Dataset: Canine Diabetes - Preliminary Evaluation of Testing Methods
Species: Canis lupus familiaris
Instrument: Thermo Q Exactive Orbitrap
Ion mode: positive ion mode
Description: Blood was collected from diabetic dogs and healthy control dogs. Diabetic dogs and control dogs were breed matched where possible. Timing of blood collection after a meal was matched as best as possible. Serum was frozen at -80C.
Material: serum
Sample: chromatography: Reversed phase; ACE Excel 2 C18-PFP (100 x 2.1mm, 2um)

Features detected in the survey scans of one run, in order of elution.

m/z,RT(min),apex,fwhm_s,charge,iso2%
312.0587,1.58,1.0e5,6,-,-
197.0795,1.58,9.4e4,5,-,-
124.0630,1.59,6.2e5,5,-,-
117.0546,1.59,4.7e5,43,1,-
169.0604,1.59,3.8e5,6,-,-
135.9452,1.59,2.7e5,267,-,-
116.5283,1.59,1.4e5,5,-,-
414.1632,1.59,1.3e5,4,-,-
153.9555,1.59,1.0e5,56,-,-
157.0469,1.59,9.3e4,5,-,-
133.0492,1.59,8.8e4,10,-,-
517.1883,1.60,7.2e5,4,1,-
217.1291,1.60,2.3e5,4,-,-
539.1703,1.60,1.9e5,4,-,-
154.0609,1.60,1.4e5,5,-,-
163.0471,1.60,1.2e5,4,-,-
106.5390,1.60,8.0e4,19,-,-
266.0740,1.62,1.6e5,4,-,-
90.0197,1.62,9.3e4,56,-,-
163.9647,1.62,8.4e4,58,-,-
131.0338,1.63,5.1e5,5,-,-
174.1121,1.63,3.9e5,4,-,-
135.0257,1.63,1.3e5,5,-,-
96.0444,1.63,1.1e5,5,-,-
158.1173,1.64,5.4e5,5,1,-
126.0206,1.64,1.0e5,4,-,-
149.0813,1.66,6.2e5,5,-,-
106.0413,1.66,1.1e5,3,-,-
86.0965,1.66,1.0e5,6,-,-
168.0148,1.66,9.7e4,5,-,-
115.0465,1.66,9.3e4,4,-,-
149.5833,1.66,7.9e4,4,-,-
175.0274,1.66,7.8e4,3,-,-
118.0498,1.67,3.2e5,5,-,-
140.0314,1.67,8.4e4,4,-,-
117.0258,1.67,7.8e4,4,-,-
269.1238,1.69,2.7e5,4,-,-
155.0812,1.69,1.6e5,4,-,-
160.9721,1.69,1.1e5,64,-,-
103.0501,1.70,2.5e5,53,-,-
125.0319,1.70,1.7e5,4,-,-
120.0766,1.70,1.4e5,62,-,-
142.9612,1.70,1.1e5,5,-,-
112.0394,1.71,8.4e4,61,-,-
260.0871,1.73,3.3e5,4,-,-
120.0655,1.73,2.4e5,5,-,-
184.0577,1.73,1.8e5,5,-,-
128.0454,1.73,1.8e5,4,-,-
116.1070,1.73,9.4e4,12,-,-
172.0399,1.74,4.7e5,5,-,-
130.0337,1.74,2.1e5,3,-,-
195.1157,1.74,1.9e5,5,-,-
89.0710,1.76,1.2e5,5,-,-
160.0965,1.76,1.0e5,6,-,-
144.5411,1.77,2.3e5,4,-,-
142.9614,1.77,1.1e5,7,-,-
231.0833,1.78,9.3e5,4,1,-
153.5464,1.78,4.7e5,4,-,-
226.1279,1.78,3.8e5,5,-,-
209.1015,1.78,1.1e5,3,-,-
156.0653,1.78,8.9e4,5,-,-
143.5390,1.80,7.4e5,4,-,-
84.0443,1.80,6.5e5,5,-,-
123.0258,1.80,5.9e5,4,-,-
229.9741,1.80,5.6e5,4,1,-
100.0231,1.80,5.5e5,4,-,-
109.0284,1.80,4.9e5,4,-,-
111.5311,1.80,4.8e5,5,-,-
208.0633,1.80,4.6e5,4,-,-
120.5363,1.80,4.1e5,4,-,-
102.0913,1.80,3.7e5,5,-,-
190.0818,1.80,3.7e5,4,-,-
132.0309,1.80,3.1e5,4,-,-
125.5286,1.80,2.7e5,6,-,-
170.0783,1.80,1.8e5,3,-,-
258.1078,1.80,1.7e5,5,-,-
230.0451,1.80,1.7e5,4,-,-
201.0864,1.80,9.7e4,4,-,-
203.0522,1.80,8.0e4,23,-,-
232.0123,1.81,4.0e5,4,-,-
178.5414,1.81,3.8e5,4,-,-
214.0018,1.81,3.3e5,5,-,-
270.9996,1.81,3.2e5,4,-,-
135.0355,1.81,2.4e5,4,-,-
146.0416,1.81,2.4e5,5,-,-
114.0206,1.81,2.4e5,5,-,-
185.0302,1.81,2.0e5,4,-,-
189.0866,1.81,1.5e5,5,-,-
252.9875,1.81,1.3e5,4,-,-
255.0282,1.81,1.2e5,4,-,-
169.5363,1.81,1.2e5,4,-,-
91.0178,1.81,1.0e5,4,-,-
170.0321,1.81,1.0e5,4,-,-
227.9975,1.81,8.9e4,4,-,-
174.0133,1.81,8.2e4,5,-,-
204.0974,1.82,5.7e5,4,-,-
180.0685,1.82,2.0e5,3,-,-
130.0868,1.82,1.9e5,7,-,-
164.0736,1.82,1.7e5,4,-,-
162.0582,1.82,7.8e4,4,-,-
